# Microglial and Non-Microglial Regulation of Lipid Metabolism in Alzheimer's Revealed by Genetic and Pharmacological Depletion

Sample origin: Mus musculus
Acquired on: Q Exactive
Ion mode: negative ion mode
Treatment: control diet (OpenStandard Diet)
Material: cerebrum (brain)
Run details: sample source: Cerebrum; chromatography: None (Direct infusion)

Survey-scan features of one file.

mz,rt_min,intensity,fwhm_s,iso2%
709.941,3.08,2.8e5,35,-
726.943,3.08,2.5e5,35,-
590.949,3.08,2.4e5,45,-
626.949,3.08,2.3e5,38,-
760.946,3.08,2.3e5,41,-
694.472,3.08,2.1e5,67,-
609.453,3.08,2.0e5,41,-
567.948,3.08,2.0e5,21,-
758.931,3.08,1.8e5,22,-
860.939,3.08,1.6e5,66,-
942.924,3.08,1.3e5,21,-
891.922,3.08,1.3e5,28,-
793.435,3.08,1.1e5,22,-
960.933,3.08,1.1e5,35,-
826.431,3.08,1.0e5,38,-
565.518,3.09,1.4e5,58,-
675.939,3.11,3.6e5,42,-
575.945,3.11,2.9e5,22,-
842.931,3.11,2.5e5,35,-
958.919,3.11,2.3e5,57,-
608.951,3.11,1.9e5,39,-
808.928,3.11,1.9e5,35,-
603.321,3.11,1.7e5,35,-
643.446,3.11,1.6e5,29,-
849.545,3.11,1.5e5,20,-
611.094,3.11,1.4e5,57,-
724.943,3.11,1.0e5,28,-
886.842,3.12,3.7e6,58,-
572.307,3.12,2.0e6,67,6
920.844,3.12,9.2e5,66,-
559.951,3.12,6.5e5,52,-
592.947,3.12,6.4e5,52,-
642.944,3.12,5.7e5,36,-
592.456,3.12,4.6e5,48,-
742.937,3.12,4.3e5,38,-
892.928,3.12,3.8e5,60,-
576.952,3.12,3.1e5,56,-
858.925,3.12,2.3e5,48,-
567.533,3.12,2.2e5,51,-
691.943,3.12,1.9e5,29,-
600.294,3.12,1.9e5,38,-
741.941,3.12,1.8e5,19,-
919.835,3.12,1.6e5,42,-
756.934,3.12,1.4e5,32,-
827.455,3.12,1.2e5,32,-
986.835,3.13,3.8e6,66,-
786.849,3.13,2.6e6,45,-
953.837,3.13,6.8e5,66,-
565.437,3.13,4.1e5,57,37
792.934,3.13,3.7e5,43,-
725.936,3.13,3.6e5,48,-
625.941,3.13,3.3e5,23,-
775.933,3.13,3.2e5,42,-
825.929,3.13,2.9e5,51,-
875.926,3.13,2.5e5,29,-
908.922,3.13,2.0e5,57,-
818.839,3.13,1.6e5,38,-
743.439,3.13,1.6e5,21,-
593.448,3.13,1.6e5,35,-
746.511,3.13,1.3e5,29,-
890.929,3.13,1.2e5,25,-
762.505,3.13,1.2e5,16,-
626.443,3.13,1.2e5,5,-
975.919,3.13,1.2e5,20,-
687.477,3.14,2.9e5,57,-
759.938,3.14,2.1e5,26,-
560.453,3.14,1.8e5,16,-
856.928,3.14,1.4e5,29,-
841.929,3.14,1.1e5,17,-
991.914,3.14,1.0e5,16,-
609.948,3.16,5.1e5,43,-
791.937,3.25,1.1e5,19,-
774.542,3.26,1.5e5,51,-
658.380,3.28,3.9e5,60,-
790.534,3.28,2.8e5,51,-
884.534,3.28,2.8e5,67,-
727.373,3.28,2.0e5,51,-
624.446,3.28,1.2e5,51,-
593.459,3.29,1.6e5,49,-
629.373,3.45,2.7e5,67,-
941.919,3.45,1.1e5,12,-
591.401,3.45,3.1e5,67,-
659.383,3.45,1.3e5,67,-
925.923,3.48,1.5e5,57,-
916.849,3.48,1.2e5,28,-
651.133,3.49,2.0e5,51,-
972.832,3.57,1.3e5,35,-
592.404,3.61,1.2e5,67,-
982.840,3.68,1.7e5,45,-
778.512,3.74,6.0e5,22,-
693.468,3.74,5.1e5,67,-
748.474,3.74,4.2e5,48,11
888.621,3.74,4.0e5,58,17
848.542,3.74,2.4e5,60,-
747.515,3.74,1.9e5,57,-
973.781,3.74,1.6e5,51,-
824.542,3.75,1.8e5,28,-
673.392,3.75,1.4e5,49,-
573.310,3.86,5.1e5,12,-
629.373,3.86,2.2e5,11,-
